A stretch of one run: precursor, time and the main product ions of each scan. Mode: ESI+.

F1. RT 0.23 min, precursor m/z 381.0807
peaks:
- {mz: 201.017, abundance: 6}
- {mz: 203.020, abundance: 3}
- {mz: 203.054, abundance: 64}
- {mz: 204.059, abundance: 3}
- {mz: 205.068, abundance: 3}
- {mz: 219.029, abundance: 12}
- {mz: 381.080, abundance: 100}

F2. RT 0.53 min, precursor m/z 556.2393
peaks:
- {mz: 120.082, abundance: 83}
- {mz: 121.086, abundance: 8}
- {mz: 149.061, abundance: 7}
- {mz: 166.088, abundance: 100}
- {mz: 167.090, abundance: 11}
- {mz: 211.098, abundance: 7}

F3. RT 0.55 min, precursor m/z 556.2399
peaks:
- {mz: 120.082, abundance: 100}
- {mz: 121.085, abundance: 9}
- {mz: 131.050, abundance: 4}
- {mz: 149.061, abundance: 7}
- {mz: 166.088, abundance: 100}
- {mz: 167.091, abundance: 10}
- {mz: 181.087, abundance: 4}
- {mz: 211.098, abundance: 6}

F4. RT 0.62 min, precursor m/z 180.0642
peaks:
- {mz: 81.034, abundance: 21}
- {mz: 91.057, abundance: 7}
- {mz: 108.045, abundance: 12}
- {mz: 109.029, abundance: 11}
- {mz: 123.079, abundance: 9}
- {mz: 136.041, abundance: 100}
- {mz: 136.077, abundance: 5}
- {mz: 137.044, abundance: 6}
- {mz: 164.036, abundance: 8}

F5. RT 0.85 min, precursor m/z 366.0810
peaks:
- {mz: 146.100, abundance: 16}
- {mz: 147.047, abundance: 14}
- {mz: 160.042, abundance: 31}
- {mz: 164.035, abundance: 10}
- {mz: 175.039, abundance: 42}
- {mz: 178.051, abundance: 48}
- {mz: 185.042, abundance: 19}
- {mz: 186.052, abundance: 6}
- {mz: 188.035, abundance: 8}
- {mz: 192.105, abundance: 11}
- {mz: 193.109, abundance: 7}
- {mz: 203.055, abundance: 12}
- {mz: 204.029, abundance: 34}
- {mz: 206.046, abundance: 61}
- {mz: 207.066, abundance: 40}
- {mz: 366.079, abundance: 100}

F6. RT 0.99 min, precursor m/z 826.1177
peaks:
- {mz: 188.072, abundance: 34}
- {mz: 189.076, abundance: 4}
- {mz: 205.099, abundance: 14}
- {mz: 622.029, abundance: 100}
- {mz: 623.031, abundance: 15}

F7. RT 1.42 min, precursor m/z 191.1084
peaks:
- {mz: 89.039, abundance: 11}
- {mz: 116.050, abundance: 31}
- {mz: 144.045, abundance: 58}
- {mz: 145.050, abundance: 7}
- {mz: 162.057, abundance: 100}
- {mz: 163.060, abundance: 9}

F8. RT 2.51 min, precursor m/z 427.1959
peaks:
- {mz: 145.029, abundance: 7}
- {mz: 163.039, abundance: 5}
- {mz: 177.056, abundance: 19}
- {mz: 247.129, abundance: 7}
- {mz: 353.157, abundance: 14}
- {mz: 354.164, abundance: 4}
- {mz: 409.185, abundance: 5}
- {mz: 425.185, abundance: 5}
- {mz: 427.195, abundance: 100}

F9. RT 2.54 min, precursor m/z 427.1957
peaks:
- {mz: 117.033, abundance: 2}
- {mz: 145.030, abundance: 3}
- {mz: 167.002, abundance: 2}
- {mz: 177.056, abundance: 11}
- {mz: 178.059, abundance: 2}
- {mz: 247.131, abundance: 7}
- {mz: 268.125, abundance: 2}
- {mz: 353.155, abundance: 9}
- {mz: 354.177, abundance: 2}
- {mz: 407.060, abundance: 2}
- {mz: 427.195, abundance: 100}

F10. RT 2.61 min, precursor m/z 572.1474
peaks:
- {mz: 117.032, abundance: 6}
- {mz: 145.030, abundance: 31}
- {mz: 149.059, abundance: 4}
- {mz: 177.056, abundance: 100}
- {mz: 178.060, abundance: 9}
- {mz: 233.013, abundance: 5}
- {mz: 287.045, abundance: 5}
- {mz: 407.064, abundance: 7}
- {mz: 425.074, abundance: 7}
- {mz: 443.086, abundance: 11}

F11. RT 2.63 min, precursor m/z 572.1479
peaks:
- {mz: 145.030, abundance: 29}
- {mz: 177.057, abundance: 100}
- {mz: 178.059, abundance: 9}
- {mz: 287.042, abundance: 4}
- {mz: 407.070, abundance: 7}
- {mz: 425.077, abundance: 6}
- {mz: 443.088, abundance: 14}
- {mz: 444.091, abundance: 7}

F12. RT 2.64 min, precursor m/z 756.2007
peaks:
- {mz: 177.056, abundance: 64}
- {mz: 178.060, abundance: 7}
- {mz: 197.044, abundance: 4}
- {mz: 199.038, abundance: 11}
- {mz: 215.053, abundance: 11}
- {mz: 369.119, abundance: 5}
- {mz: 373.092, abundance: 4}
- {mz: 391.101, abundance: 100}
- {mz: 392.105, abundance: 14}

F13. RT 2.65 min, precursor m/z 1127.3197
peaks:
- {mz: 177.056, abundance: 11}
- {mz: 391.101, abundance: 100}
- {mz: 392.105, abundance: 21}

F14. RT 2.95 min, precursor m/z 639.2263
peaks:
- {mz: 177.056, abundance: 5}
- {mz: 185.044, abundance: 4}
- {mz: 203.055, abundance: 26}
- {mz: 205.053, abundance: 7}
- {mz: 232.074, abundance: 6}
- {mz: 233.077, abundance: 8}
- {mz: 250.082, abundance: 15}
- {mz: 251.094, abundance: 3}
- {mz: 251.128, abundance: 3}
- {mz: 329.126, abundance: 3}
- {mz: 395.134, abundance: 6}
- {mz: 411.202, abundance: 3}
- {mz: 429.154, abundance: 24}
- {mz: 430.156, abundance: 6}
- {mz: 459.164, abundance: 10}
- {mz: 561.102, abundance: 9}
- {mz: 562.110, abundance: 3}
- {mz: 639.226, abundance: 100}

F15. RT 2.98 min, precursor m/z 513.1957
peaks:
- {mz: 162.054, abundance: 2}
- {mz: 176.076, abundance: 2}
- {mz: 190.052, abundance: 5}
- {mz: 193.122, abundance: 6}
- {mz: 205.048, abundance: 5}
- {mz: 250.085, abundance: 6}
- {mz: 251.092, abundance: 7}
- {mz: 285.097, abundance: 14}
- {mz: 323.099, abundance: 3}
- {mz: 383.142, abundance: 3}
- {mz: 455.151, abundance: 13}
- {mz: 513.195, abundance: 100}

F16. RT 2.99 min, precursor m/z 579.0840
peaks:
- {mz: 107.052, abundance: 10}
- {mz: 167.071, abundance: 31}
- {mz: 178.053, abundance: 10}
- {mz: 247.099, abundance: 15}
- {mz: 291.105, abundance: 10}
- {mz: 315.087, abundance: 52}
- {mz: 316.092, abundance: 11}
- {mz: 323.128, abundance: 18}
- {mz: 327.055, abundance: 13}
- {mz: 330.112, abundance: 100}
- {mz: 331.116, abundance: 23}
- {mz: 332.116, abundance: 9}
- {mz: 337.101, abundance: 9}
- {mz: 343.119, abundance: 41}
- {mz: 351.124, abundance: 30}
- {mz: 352.128, abundance: 12}
- {mz: 383.147, abundance: 31}
- {mz: 409.113, abundance: 9}

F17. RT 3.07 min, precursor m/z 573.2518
peaks:
- {mz: 97.028, abundance: 2}
- {mz: 163.040, abundance: 4}
- {mz: 175.112, abundance: 3}
- {mz: 177.056, abundance: 14}
- {mz: 229.083, abundance: 3}
- {mz: 253.124, abundance: 3}
- {mz: 267.070, abundance: 2}
- {mz: 269.144, abundance: 2}
- {mz: 325.063, abundance: 3}
- {mz: 347.093, abundance: 5}
- {mz: 364.114, abundance: 3}
- {mz: 393.194, abundance: 4}
- {mz: 409.108, abundance: 2}
- {mz: 571.167, abundance: 11}
- {mz: 573.251, abundance: 100}

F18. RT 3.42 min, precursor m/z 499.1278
peaks:
- {mz: 159.082, abundance: 14}
- {mz: 167.072, abundance: 56}
- {mz: 187.078, abundance: 16}
- {mz: 193.125, abundance: 12}
- {mz: 205.087, abundance: 12}
- {mz: 217.087, abundance: 47}
- {mz: 247.096, abundance: 26}
- {mz: 291.105, abundance: 13}
- {mz: 315.089, abundance: 82}
- {mz: 316.091, abundance: 26}
- {mz: 323.126, abundance: 14}
- {mz: 330.112, abundance: 100}
- {mz: 331.117, abundance: 38}
- {mz: 343.119, abundance: 23}
- {mz: 351.125, abundance: 19}
- {mz: 368.126, abundance: 13}
- {mz: 383.150, abundance: 46}
- {mz: 384.151, abundance: 11}

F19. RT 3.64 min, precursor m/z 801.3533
peaks:
- {mz: 123.082, abundance: 4}
- {mz: 135.117, abundance: 4}
- {mz: 151.077, abundance: 12}
- {mz: 165.056, abundance: 8}
- {mz: 167.072, abundance: 20}
- {mz: 175.113, abundance: 6}
- {mz: 179.109, abundance: 6}
- {mz: 193.124, abundance: 4}
- {mz: 203.108, abundance: 11}
- {mz: 221.119, abundance: 100}
- {mz: 222.122, abundance: 14}

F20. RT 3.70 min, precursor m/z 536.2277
peaks:
- {mz: 121.066, abundance: 13}
- {mz: 149.062, abundance: 56}
- {mz: 153.093, abundance: 20}
- {mz: 162.023, abundance: 22}
- {mz: 175.115, abundance: 8}
- {mz: 177.056, abundance: 52}
- {mz: 179.050, abundance: 47}
- {mz: 181.089, abundance: 42}
- {mz: 193.124, abundance: 37}
- {mz: 209.082, abundance: 100}
- {mz: 211.135, abundance: 98}
- {mz: 212.138, abundance: 17}
- {mz: 223.044, abundance: 10}
- {mz: 233.060, abundance: 17}
- {mz: 243.107, abundance: 14}
- {mz: 308.091, abundance: 14}
- {mz: 389.178, abundance: 20}
- {mz: 461.197, abundance: 8}

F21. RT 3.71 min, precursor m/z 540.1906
peaks:
- {mz: 106.043, abundance: 6}
- {mz: 121.066, abundance: 12}
- {mz: 125.061, abundance: 6}
- {mz: 149.061, abundance: 55}
- {mz: 150.064, abundance: 6}
- {mz: 153.093, abundance: 21}
- {mz: 177.056, abundance: 51}
- {mz: 178.060, abundance: 8}
- {mz: 181.088, abundance: 42}
- {mz: 182.091, abundance: 5}
- {mz: 191.072, abundance: 5}
- {mz: 209.083, abundance: 100}
- {mz: 210.086, abundance: 15}
- {mz: 223.043, abundance: 10}

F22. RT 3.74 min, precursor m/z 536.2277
peaks:
- {mz: 179.050, abundance: 40}
- {mz: 193.124, abundance: 40}
- {mz: 209.083, abundance: 36}
- {mz: 211.134, abundance: 100}
- {mz: 325.073, abundance: 27}
- {mz: 349.072, abundance: 32}
- {mz: 379.084, abundance: 80}
- {mz: 391.084, abundance: 63}
- {mz: 397.093, abundance: 36}
- {mz: 409.094, abundance: 62}
- {mz: 427.102, abundance: 28}
- {mz: 433.093, abundance: 43}
- {mz: 445.094, abundance: 27}
- {mz: 451.102, abundance: 33}
- {mz: 463.103, abundance: 40}
- {mz: 469.113, abundance: 35}
- {mz: 481.114, abundance: 71}
- {mz: 499.124, abundance: 40}

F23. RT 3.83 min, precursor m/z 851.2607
peaks:
- {mz: 166.089, abundance: 5}
- {mz: 179.074, abundance: 5}
- {mz: 204.068, abundance: 14}
- {mz: 301.121, abundance: 21}
- {mz: 319.131, abundance: 100}
- {mz: 320.136, abundance: 12}
- {mz: 329.066, abundance: 25}
- {mz: 330.071, abundance: 7}
- {mz: 331.084, abundance: 69}
- {mz: 332.086, abundance: 8}
- {mz: 337.142, abundance: 46}
- {mz: 357.148, abundance: 16}
- {mz: 527.155, abundance: 54}
- {mz: 528.159, abundance: 19}
- {mz: 529.168, abundance: 5}

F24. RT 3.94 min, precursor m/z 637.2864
peaks:
- {mz: 189.093, abundance: 15}
- {mz: 207.103, abundance: 17}
- {mz: 301.071, abundance: 9}
- {mz: 315.135, abundance: 100}
- {mz: 316.138, abundance: 23}

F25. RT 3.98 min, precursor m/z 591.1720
peaks:
- {mz: 287.057, abundance: 100}
- {mz: 288.060, abundance: 5}
- {mz: 313.071, abundance: 12}
- {mz: 327.088, abundance: 11}
- {mz: 353.068, abundance: 6}
- {mz: 367.083, abundance: 36}
- {mz: 368.086, abundance: 10}
- {mz: 379.082, abundance: 5}
- {mz: 385.093, abundance: 5}
- {mz: 393.098, abundance: 6}
- {mz: 411.106, abundance: 6}
- {mz: 429.120, abundance: 6}

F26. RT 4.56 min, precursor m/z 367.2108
peaks:
- {mz: 93.072, abundance: 6}
- {mz: 119.051, abundance: 13}
- {mz: 131.086, abundance: 5}
- {mz: 137.061, abundance: 4}
- {mz: 147.045, abundance: 30}
- {mz: 148.053, abundance: 6}
- {mz: 175.040, abundance: 87}
- {mz: 175.116, abundance: 6}
- {mz: 179.068, abundance: 4}
- {mz: 207.067, abundance: 100}
- {mz: 365.164, abundance: 5}
- {mz: 365.195, abundance: 9}
- {mz: 367.207, abundance: 56}

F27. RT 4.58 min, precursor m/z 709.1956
peaks:
- {mz: 127.040, abundance: 8}
- {mz: 147.048, abundance: 10}
- {mz: 167.033, abundance: 14}
- {mz: 175.038, abundance: 7}
- {mz: 177.057, abundance: 48}
- {mz: 199.037, abundance: 10}
- {mz: 207.067, abundance: 38}
- {mz: 213.128, abundance: 9}
- {mz: 259.059, abundance: 7}
- {mz: 329.087, abundance: 17}
- {mz: 331.081, abundance: 9}
- {mz: 351.108, abundance: 10}
- {mz: 403.100, abundance: 31}
- {mz: 404.108, abundance: 6}
- {mz: 405.117, abundance: 19}
- {mz: 463.182, abundance: 8}
- {mz: 549.135, abundance: 6}
- {mz: 709.194, abundance: 100}

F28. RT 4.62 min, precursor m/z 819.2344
peaks:
- {mz: 97.028, abundance: 11}
- {mz: 109.030, abundance: 31}
- {mz: 127.040, abundance: 100}
- {mz: 169.051, abundance: 27}
- {mz: 177.056, abundance: 13}
- {mz: 187.063, abundance: 27}
- {mz: 207.068, abundance: 23}
- {mz: 229.072, abundance: 68}
- {mz: 247.083, abundance: 14}
- {mz: 322.085, abundance: 13}
- {mz: 323.091, abundance: 80}
- {mz: 324.101, abundance: 23}
- {mz: 331.081, abundance: 21}
- {mz: 340.096, abundance: 46}
- {mz: 341.099, abundance: 16}
- {mz: 431.121, abundance: 17}
- {mz: 467.136, abundance: 12}
- {mz: 555.153, abundance: 11}

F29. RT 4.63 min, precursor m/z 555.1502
peaks:
- {mz: 109.031, abundance: 24}
- {mz: 127.040, abundance: 10}
- {mz: 145.053, abundance: 8}
- {mz: 177.057, abundance: 9}
- {mz: 197.082, abundance: 5}
- {mz: 221.119, abundance: 4}
- {mz: 291.068, abundance: 4}
- {mz: 297.109, abundance: 5}
- {mz: 311.148, abundance: 6}
- {mz: 323.094, abundance: 100}
- {mz: 324.098, abundance: 13}
- {mz: 327.144, abundance: 6}
- {mz: 331.089, abundance: 5}
- {mz: 340.095, abundance: 88}
- {mz: 341.100, abundance: 17}
- {mz: 342.102, abundance: 4}
- {mz: 431.110, abundance: 8}
- {mz: 449.124, abundance: 7}

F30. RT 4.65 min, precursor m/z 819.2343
peaks:
- {mz: 109.029, abundance: 52}
- {mz: 127.040, abundance: 61}
- {mz: 166.097, abundance: 10}
- {mz: 169.051, abundance: 32}
- {mz: 177.055, abundance: 24}
- {mz: 187.063, abundance: 20}
- {mz: 207.068, abundance: 52}
- {mz: 229.075, abundance: 24}
- {mz: 322.085, abundance: 11}
- {mz: 323.093, abundance: 100}
- {mz: 324.097, abundance: 29}
- {mz: 331.085, abundance: 27}
- {mz: 340.099, abundance: 25}
- {mz: 341.105, abundance: 19}
- {mz: 431.120, abundance: 14}
- {mz: 555.151, abundance: 15}
- {mz: 635.138, abundance: 18}
- {mz: 653.154, abundance: 27}

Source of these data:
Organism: Zea mays
Mass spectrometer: maXis
Preparation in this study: Foodomics extraction protocol for silage samples; LC-MS on a maXis QTOF instrument.
Sample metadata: material: corn silage; treatment: before ensiling
Study: Corn silage samples 2017-2018
